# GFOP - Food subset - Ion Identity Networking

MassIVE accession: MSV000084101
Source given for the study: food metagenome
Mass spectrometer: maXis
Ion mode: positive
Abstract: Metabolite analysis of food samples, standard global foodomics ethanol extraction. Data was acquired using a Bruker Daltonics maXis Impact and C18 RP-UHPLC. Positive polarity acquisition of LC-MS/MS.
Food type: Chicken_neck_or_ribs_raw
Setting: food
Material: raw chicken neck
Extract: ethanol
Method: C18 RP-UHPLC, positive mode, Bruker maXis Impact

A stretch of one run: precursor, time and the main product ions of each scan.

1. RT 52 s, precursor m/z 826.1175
Mass|RA [%]
622.0291|100
188.0704|26
623.0302|16
205.0973|14
203.0531|5
189.0725|4
644.0088|2
206.1003|2

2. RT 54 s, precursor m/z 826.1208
Mass|RA [%]
622.0290|100
188.0710|29
205.0970|14
623.0346|13
203.0530|7
189.0731|4
644.0137|3
203.1370|3
624.0284|2
206.1039|2

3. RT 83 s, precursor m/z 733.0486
Mass|RA [%]
622.0280|100
644.0109|61
377.0166|48
131.0006|44
149.0132|24
167.0201|14
621.9475|11
623.0369|11

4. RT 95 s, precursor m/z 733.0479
Mass|RA [%]
622.0254|100
644.0090|65
377.0183|32
149.0112|31
131.0012|22
645.0076|14
602.0154|13
623.0360|12
167.0256|11
150.0193|11

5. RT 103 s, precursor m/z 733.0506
Mass|RA [%]
622.0291|100
644.0101|56
377.0147|49
131.0012|27
602.0191|21
149.0120|20
386.0160|13
167.0201|12
645.0258|12

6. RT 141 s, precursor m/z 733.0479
Mass|RA [%]
622.0302|100
377.0156|84
644.0099|64
131.0016|46
149.0143|30
167.0220|26
623.0250|15
602.0193|14

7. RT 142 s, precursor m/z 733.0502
Mass|RA [%]
622.0291|100
644.0101|67
377.0154|45
131.0008|29
149.0104|17
602.0244|16
623.0338|14
386.0236|13
115.0365|10
641.0020|9

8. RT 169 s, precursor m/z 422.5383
Mass|RA [%]
149.0124|100
131.0016|66
167.0256|24
393.9663|22
112.9930|20

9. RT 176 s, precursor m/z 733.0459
Mass|RA [%]
622.0269|100
644.0128|36
377.0163|35
131.0014|25
149.0108|17
623.0284|14
641.0008|13
386.0239|10

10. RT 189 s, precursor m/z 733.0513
Mass|RA [%]
622.0286|100
377.0144|57
131.0015|50
644.0079|40
149.0117|14
623.0322|9
602.0186|9
645.0148|7

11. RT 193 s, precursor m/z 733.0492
Mass|RA [%]
622.0289|100
377.0199|65
131.0010|55
149.0121|49
644.0112|42
623.0332|31
602.0270|22
346.1669|16
645.0223|15
167.0213|14
386.0151|14

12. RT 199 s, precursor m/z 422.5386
Mass|RA [%]
149.0109|100
131.0007|71
227.1139|32
167.0214|26
98.9741|21
129.1004|21
110.0713|18

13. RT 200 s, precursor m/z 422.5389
Mass|RA [%]
131.0021|100
149.0144|41
278.0904|27
260.0818|15
110.0713|14

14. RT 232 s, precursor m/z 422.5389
Mass|RA [%]
131.0036|100
149.0111|91
167.0236|47
112.9928|20

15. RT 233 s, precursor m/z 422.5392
Mass|RA [%]
131.0002|100
149.0090|50
167.0237|30
98.9761|23

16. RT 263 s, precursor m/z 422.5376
Mass|RA [%]
131.0004|100
149.0116|83
116.9870|25
98.9789|20
333.0673|16

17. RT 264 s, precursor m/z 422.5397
Mass|RA [%]
131.0020|100
149.0114|65
297.4869|22
376.5138|21
288.4788|18
308.4921|15
307.4922|14
167.0237|13

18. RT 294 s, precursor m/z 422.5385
Mass|RA [%]
149.0124|100
131.0027|91
167.0216|30
98.9757|18

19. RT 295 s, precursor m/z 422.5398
Mass|RA [%]
131.0016|100
149.0131|55
167.0229|20
393.9690|12
112.9909|11
312.9626|7

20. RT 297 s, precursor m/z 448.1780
Mass|RA [%]
448.1770|100
376.1561|44
402.1743|26
330.1508|22
332.0930|20
377.1624|16
376.1054|7
333.0968|7
132.0129|6
347.1133|6
403.1782|6
262.0874|5
331.1599|5
314.1537|5

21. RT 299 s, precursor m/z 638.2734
Mass|RA [%]
177.0329|100
179.0488|55
308.0913|42
285.1849|24
306.0750|14
130.0497|12
283.1683|12
231.0435|12
162.0210|11
592.2665|11
317.1561|9
288.0649|8
638.2730|8
233.0593|8
636.2606|6
131.0454|6
307.0800|6
309.0914|5
284.1721|5
178.0346|5
145.0609|5
149.0375|4
463.2289|4
561.2277|4
180.0489|4
181.0490|4
593.2693|4
517.2322|4
243.1407|4
160.0044|3
318.1607|3
232.0496|3
286.1891|3
315.1412|3
245.0578|3
267.1745|2

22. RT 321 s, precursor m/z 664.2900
Mass|RA [%]
622.0293|100
205.0643|34
207.0808|21
336.1214|16
623.0392|11
664.2906|7
233.0609|7
283.1690|7
173.0930|7
561.2176|7
158.0825|6
535.2490|5
334.1096|5
285.1842|4
517.2376|4
540.0087|4
231.0434|4
341.1598|4
190.0518|3
620.3047|3
317.1562|3
206.0728|3

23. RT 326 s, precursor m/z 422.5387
Mass|RA [%]
131.0019|100
149.0128|92
167.0222|45
112.9926|20
393.9719|15
98.9762|13
387.2363|12

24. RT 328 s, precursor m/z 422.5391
Mass|RA [%]
131.0008|100
149.0125|55
167.0219|28
393.9726|17
377.0104|15
413.9784|12
415.9765|11
112.9889|11
184.9867|11

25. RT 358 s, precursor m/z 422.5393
Mass|RA [%]
149.0127|100
131.0018|94
167.0235|22
393.9713|18
413.9772|14
373.9700|13
58.9638|12

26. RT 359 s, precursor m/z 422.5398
Mass|RA [%]
131.0017|100
149.0105|40
167.0243|32
393.9688|13
125.9925|12
329.0009|12
98.9747|11

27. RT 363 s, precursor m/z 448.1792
Mass|RA [%]
448.1771|100
402.1701|46
362.1419|40
376.1572|34
290.1222|24
330.1513|19
299.1708|17
336.1289|16
332.0932|15
266.0501|14
292.0608|13
408.1479|12
271.1683|12
132.0124|11
403.1788|9
280.0580|9
420.1878|9
333.0966|9
131.0004|6
316.1366|6
361.1389|6
253.1522|6
359.1162|6
377.1585|6
240.0303|6
334.1015|5
360.1384|5
297.1659|5
346.1104|5
356.1764|5

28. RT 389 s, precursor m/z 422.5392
Mass|RA [%]
131.0018|100
149.0134|93
167.0229|29
98.9758|25
81.0301|17

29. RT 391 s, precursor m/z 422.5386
Mass|RA [%]
131.0010|100
149.0127|96
167.0205|27
391.0341|21
316.9943|20
98.9755|19

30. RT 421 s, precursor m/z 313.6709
Mass|RA [%]
184.0747|100
149.0601|81
149.0123|55
131.0021|50
105.0342|46
104.1065|41
112.9902|39
86.0966|23
125.0002|21
228.9813|20
210.9649|18
198.9700|17
180.9540|17
296.0585|14
136.9324|12
190.9627|12
258.0402|11
216.9781|11
154.9390|10
192.9561|10
240.0996|10
162.9457|10

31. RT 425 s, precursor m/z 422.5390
Mass|RA [%]
335.1881|100
131.0010|96
149.0114|59
167.0210|27
353.1900|25
317.1734|21
336.1948|18
116.9880|17
341.2745|16

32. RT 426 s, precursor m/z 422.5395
Mass|RA [%]
131.0023|100
149.0120|69
335.1883|30
112.9911|19
393.9612|17
341.2663|15
167.0248|14

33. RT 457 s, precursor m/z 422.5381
Mass|RA [%]
149.0115|100
131.0025|96
353.1999|54
415.9747|27

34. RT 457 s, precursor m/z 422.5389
Mass|RA [%]
131.0016|100
149.0135|65
376.5150|25
307.4935|23
318.4956|22

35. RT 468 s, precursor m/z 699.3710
Mass|RA [%]
439.3425|100
440.3466|24
99.0445|10
184.0711|9
395.3145|6
341.3068|6
441.3464|5
440.2877|3

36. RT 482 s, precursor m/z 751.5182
Mass|RA [%]
751.5187|100
184.0746|14
361.2741|14
389.3030|11
385.2697|5
392.2915|5
362.2788|5
611.5423|4
364.2599|3
203.1832|3
283.0176|3
390.3047|3
478.3327|3
398.7596|2
291.2281|2
307.2939|2
149.1340|2
391.3083|2

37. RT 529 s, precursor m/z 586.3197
Mass|RA [%]
408.1471|100
362.1434|68
137.1315|41
409.1461|20
290.1224|18
336.1307|18
558.0231|16
81.0701|11
410.1569|11
544.2791|9
280.0670|8
363.1436|8
292.0693|7
545.2762|6
266.0464|5

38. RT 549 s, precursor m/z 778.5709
Mass|RA [%]
184.0736|100
387.2888|23
146.9821|15
597.4860|8
721.4847|8
389.3011|5
388.2945|5
723.4938|4
392.2917|4
598.4867|4
575.5048|3
722.4760|3
307.2982|3
361.2740|3
109.1021|3
637.5553|2
599.5006|2

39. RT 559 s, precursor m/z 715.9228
Mass|RA [%]
575.5027|100
184.0730|82
576.5087|37
264.2690|31
204.0862|18
186.0753|17
577.5127|15
520.5092|15
144.0650|11
126.0553|10
282.2773|9
521.5131|6
306.2809|5
138.0538|5
239.2395|5
265.2704|4
185.0798|4
337.2773|4
502.4978|4
578.5223|4
95.0863|3
205.0909|3
308.2968|3
137.1339|2
263.2394|2
339.2873|2

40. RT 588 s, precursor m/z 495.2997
Mass|RA [%]
495.3002|100
242.2862|1
